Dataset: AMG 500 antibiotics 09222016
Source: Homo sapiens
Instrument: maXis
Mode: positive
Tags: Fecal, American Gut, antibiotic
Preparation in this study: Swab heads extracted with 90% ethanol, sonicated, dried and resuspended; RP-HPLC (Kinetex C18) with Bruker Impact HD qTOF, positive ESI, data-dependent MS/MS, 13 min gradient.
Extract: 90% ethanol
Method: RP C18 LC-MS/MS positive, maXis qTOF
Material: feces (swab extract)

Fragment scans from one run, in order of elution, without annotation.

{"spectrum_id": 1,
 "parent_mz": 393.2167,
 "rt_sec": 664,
 "mass_to_charge": [347.191, 149.026, 365.197, 329.177, 307.137, 371.210, 118.076, 179.050, 350.823, 372.817, 110.987, 197.897, 344.858, 193.067, 300.829, 323.821, 131.085, 193.148, 266.772, 295.080, 328.170, 131.949],
 "intensity": [100, 71, 55, 53, 47, 34, 24, 24, 24, 24, 23, 23, 23, 21, 21, 21, 20, 20, 20, 20, 20, 18]}

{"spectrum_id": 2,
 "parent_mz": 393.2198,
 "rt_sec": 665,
 "mass_to_charge": [347.188, 329.174, 334.050, 149.022, 365.209, 368.750, 335.141, 163.043, 373.728, 370.904, 207.028, 352.804, 261.848, 335.855, 185.056, 311.168, 393.216, 107.086, 157.013, 166.975, 257.040, 281.138],
 "intensity": [100, 41, 20, 17, 15, 14, 11, 11, 11, 11, 10, 10, 10, 10, 9, 9, 9, 9, 9, 9, 9, 9]}

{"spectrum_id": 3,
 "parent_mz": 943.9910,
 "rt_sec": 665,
 "mass_to_charge": [943.992, 622.690, 521.215, 296.917, 816.126, 623.635, 610.354, 610.875, 756.221, 581.541, 299.904, 820.887, 822.699, 562.202, 659.575, 687.604, 855.494, 537.786, 609.133, 662.231, 920.896, 922.024],
 "intensity": [100, 11, 10, 10, 9, 9, 9, 9, 8, 8, 8, 8, 8, 7, 7, 7, 7, 7, 7, 7, 7, 6]}

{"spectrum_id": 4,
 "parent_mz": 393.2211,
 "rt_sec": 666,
 "mass_to_charge": [149.021, 347.185, 365.192, 325.147, 329.177, 382.046, 371.182, 151.031, 330.171, 307.135, 236.874, 149.945, 368.818, 223.027, 157.975, 254.099, 379.375, 306.817, 364.188, 311.168, 326.163, 335.168],
 "intensity": [100, 42, 34, 27, 26, 25, 24, 20, 20, 19, 18, 18, 17, 16, 16, 16, 16, 15, 15, 15, 15, 14]}

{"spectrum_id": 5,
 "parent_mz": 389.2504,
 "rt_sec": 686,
 "mass_to_charge": [389.249, 159.968, 340.842, 223.061, 276.083, 318.007, 109.102, 225.041, 214.835, 387.240, 272.095, 265.020, 264.865, 352.850, 257.054, 277.030, 321.819, 102.060, 372.143, 159.116, 246.924, 325.128],
 "intensity": [100, 13, 12, 11, 10, 10, 9, 9, 8, 7, 7, 7, 7, 7, 6, 6, 6, 5, 5, 5, 5, 5]}

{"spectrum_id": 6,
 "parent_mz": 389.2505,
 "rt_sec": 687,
 "mass_to_charge": [389.252, 93.072, 387.234, 167.030, 348.294, 213.895, 90.023, 129.055, 261.254, 194.957, 275.143, 259.189, 347.996, 148.089, 355.073, 264.862, 225.040, 121.025, 147.066, 200.988, 359.244, 109.100],
 "intensity": [100, 18, 15, 13, 12, 12, 11, 10, 10, 10, 10, 9, 9, 9, 9, 9, 8, 8, 8, 8, 8, 7]}

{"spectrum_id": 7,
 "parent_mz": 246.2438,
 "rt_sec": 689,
 "mass_to_charge": [246.240, 227.180, 228.236, 202.125, 84.079, 88.075, 226.949, 113.068, 203.882, 223.049, 160.099],
 "intensity": [100, 16, 14, 11, 10, 10, 10, 9, 8, 8, 8]}

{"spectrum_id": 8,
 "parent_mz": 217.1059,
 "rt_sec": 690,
 "mass_to_charge": [217.105, 83.087, 102.882, 148.086, 132.949, 188.924, 166.939, 82.944, 110.913],
 "intensity": [100, 12, 10, 7, 6, 5, 5, 5, 4]}

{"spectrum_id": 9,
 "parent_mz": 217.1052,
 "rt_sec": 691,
 "mass_to_charge": [217.104, 151.946, 169.948, 95.054, 171.002, 182.090, 150.934],
 "intensity": [100, 11, 11, 10, 7, 5, 3]}

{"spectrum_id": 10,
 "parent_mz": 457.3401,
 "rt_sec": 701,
 "mass_to_charge": [457.341, 155.013, 98.983, 285.250, 313.269, 153.058, 455.325, 236.022, 375.151, 413.995, 172.145, 419.097, 97.100, 381.255, 201.164, 279.970, 455.386, 322.385, 455.428, 96.056, 203.057, 367.153],
 "intensity": [100, 15, 13, 12, 12, 10, 8, 8, 8, 7, 7, 7, 7, 7, 6, 6, 6, 6, 5, 5, 5, 5]}

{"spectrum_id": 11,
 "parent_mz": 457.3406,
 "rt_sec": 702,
 "mass_to_charge": [457.342, 173.020, 455.347, 151.024, 268.045, 121.101, 314.280, 315.285, 438.230, 97.088, 170.916, 211.017, 285.092, 191.109, 285.278, 290.147, 155.007, 231.074, 305.280, 282.273, 301.175, 455.284],
 "intensity": [100, 22, 12, 9, 9, 9, 8, 7, 7, 7, 7, 7, 7, 6, 6, 6, 6, 6, 6, 5, 5, 5]}

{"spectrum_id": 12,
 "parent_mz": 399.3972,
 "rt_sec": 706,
 "mass_to_charge": [81.068, 109.101, 135.116, 231.213, 150.139, 204.180, 163.151, 399.401, 121.103, 177.164, 299.265, 122.051, 85.106, 146.975, 236.242, 239.151, 181.122, 184.135, 268.155, 273.238, 123.113, 191.185],
 "intensity": [100, 93, 85, 53, 48, 48, 47, 47, 44, 43, 43, 40, 39, 38, 38, 38, 37, 35, 34, 34, 33, 31]}

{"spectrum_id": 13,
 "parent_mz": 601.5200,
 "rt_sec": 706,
 "mass_to_charge": [601.518, 81.072, 121.103, 305.228, 496.286, 228.879, 365.230, 174.188, 599.369, 144.092, 298.008, 138.094, 152.079, 173.115, 540.424, 104.961, 243.226, 263.057, 379.182, 133.100, 147.120, 321.257],
 "intensity": [100, 9, 9, 7, 7, 6, 6, 6, 6, 5, 5, 5, 5, 5, 5, 5, 5, 5, 5, 4, 4, 4]}

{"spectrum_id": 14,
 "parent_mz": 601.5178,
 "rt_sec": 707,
 "mass_to_charge": [601.518, 368.213, 283.257, 284.259, 127.116, 177.090, 121.061, 297.276, 165.149, 233.251, 232.109, 198.136, 136.117, 160.115, 584.202, 263.238, 226.081, 171.118, 79.056, 277.197, 599.406, 180.188],
 "intensity": [100, 10, 9, 9, 8, 8, 8, 8, 8, 7, 7, 7, 7, 7, 7, 7, 7, 6, 6, 6, 6, 6]}

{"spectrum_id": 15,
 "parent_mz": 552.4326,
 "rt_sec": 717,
 "mass_to_charge": [472.372, 145.101, 552.431, 473.371, 159.119, 119.084, 105.069, 157.103, 123.118, 143.087, 336.246, 114.092, 95.084, 133.100, 155.086, 81.068, 191.143, 197.136, 170.109, 311.301, 107.084, 209.132],
 "intensity": [100, 87, 84, 67, 64, 64, 62, 60, 52, 46, 45, 40, 37, 37, 36, 34, 34, 34, 33, 32, 31, 31]}

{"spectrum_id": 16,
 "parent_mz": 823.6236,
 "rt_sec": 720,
 "mass_to_charge": [823.628, 255.229, 256.233, 819.681, 311.304, 820.724, 309.266, 310.280, 426.145, 257.241, 86.096, 821.690, 279.127, 147.117, 164.067, 267.284, 457.398, 89.060, 398.771, 137.059, 340.300, 397.386],
 "intensity": [100, 7, 7, 7, 5, 5, 4, 3, 3, 3, 3, 3, 3, 3, 3, 3, 2, 2, 2, 2, 2, 2]}

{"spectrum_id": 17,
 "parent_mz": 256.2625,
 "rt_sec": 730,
 "mass_to_charge": [256.262, 103.072, 91.115, 215.074, 216.206, 187.986, 231.933, 125.096, 195.125, 249.899, 90.976, 233.898, 131.948, 89.060, 149.094, 250.907],
 "intensity": [100, 9, 8, 8, 8, 7, 7, 6, 6, 6, 6, 6, 5, 4, 4, 4]}

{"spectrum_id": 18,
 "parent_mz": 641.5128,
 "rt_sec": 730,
 "mass_to_charge": [641.514, 639.585, 246.236, 247.041, 603.519, 99.079, 345.251, 309.310, 311.306, 375.728, 205.132, 283.267, 183.206, 345.756, 433.346, 193.096, 313.269, 633.132, 120.080, 227.197, 639.351, 306.283],
 "intensity": [100, 17, 14, 11, 10, 10, 10, 9, 8, 8, 8, 8, 7, 7, 7, 7, 7, 6, 6, 5, 5, 5]}

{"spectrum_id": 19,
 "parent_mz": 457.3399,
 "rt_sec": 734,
 "mass_to_charge": [457.342, 155.012, 229.047, 309.267, 401.741, 87.042, 147.046, 173.019, 156.004, 207.010, 257.219, 345.153, 455.331, 166.118, 259.906, 392.730, 98.987, 160.991, 455.372, 368.159, 330.182, 190.842],
 "intensity": [100, 21, 8, 8, 7, 7, 7, 6, 5, 5, 5, 5, 5, 5, 5, 5, 5, 5, 5, 5, 4, 4]}

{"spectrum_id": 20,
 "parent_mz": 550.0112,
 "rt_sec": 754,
 "mass_to_charge": [133.968, 115.960, 526.999, 151.981, 537.999, 470.989, 531.505, 480.993, 95.010, 74.930, 528.993, 152.981, 538.487, 536.991, 86.095, 265.940, 424.984, 463.009, 210.916, 412.473, 418.832, 460.687],
 "intensity": [100, 55, 47, 31, 22, 21, 18, 17, 17, 17, 16, 15, 13, 13, 12, 12, 12, 12, 12, 12, 12, 12]}

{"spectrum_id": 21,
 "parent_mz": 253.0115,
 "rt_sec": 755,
 "mass_to_charge": [133.971, 229.995, 99.985, 247.965, 152.986, 229.969, 137.001, 115.963, 110.068, 136.007, 167.017, 225.047, 117.955, 235.178, 200.007, 206.973, 231.092, 247.091, 133.068, 119.953, 134.972, 248.006],
 "intensity": [100, 60, 38, 38, 20, 20, 17, 17, 16, 16, 15, 14, 12, 12, 12, 12, 12, 12, 11, 10, 10, 10]}

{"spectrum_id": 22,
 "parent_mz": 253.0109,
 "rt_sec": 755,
 "mass_to_charge": [115.962, 247.969, 133.974, 136.006, 117.992, 206.982, 230.000, 99.990, 245.967, 154.016, 248.007, 84.959, 155.015, 116.960, 165.093, 83.052, 207.062, 76.930, 193.100, 229.954, 74.936, 98.983],
 "intensity": [100, 68, 42, 38, 28, 23, 23, 23, 20, 18, 16, 15, 14, 14, 13, 12, 12, 11, 11, 11, 10, 10]}

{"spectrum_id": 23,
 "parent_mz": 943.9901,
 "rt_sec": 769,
 "mass_to_charge": [943.980, 723.377, 450.676, 677.876, 840.069, 699.541, 327.166, 922.000, 533.655, 175.994, 581.630, 725.523, 342.891, 123.115, 365.374, 576.613, 853.228, 84.962, 392.734, 588.537, 250.827, 444.736],
 "intensity": [100, 21, 21, 21, 20, 19, 19, 18, 17, 17, 17, 17, 16, 16, 16, 16, 16, 15, 15, 15, 14, 14]}
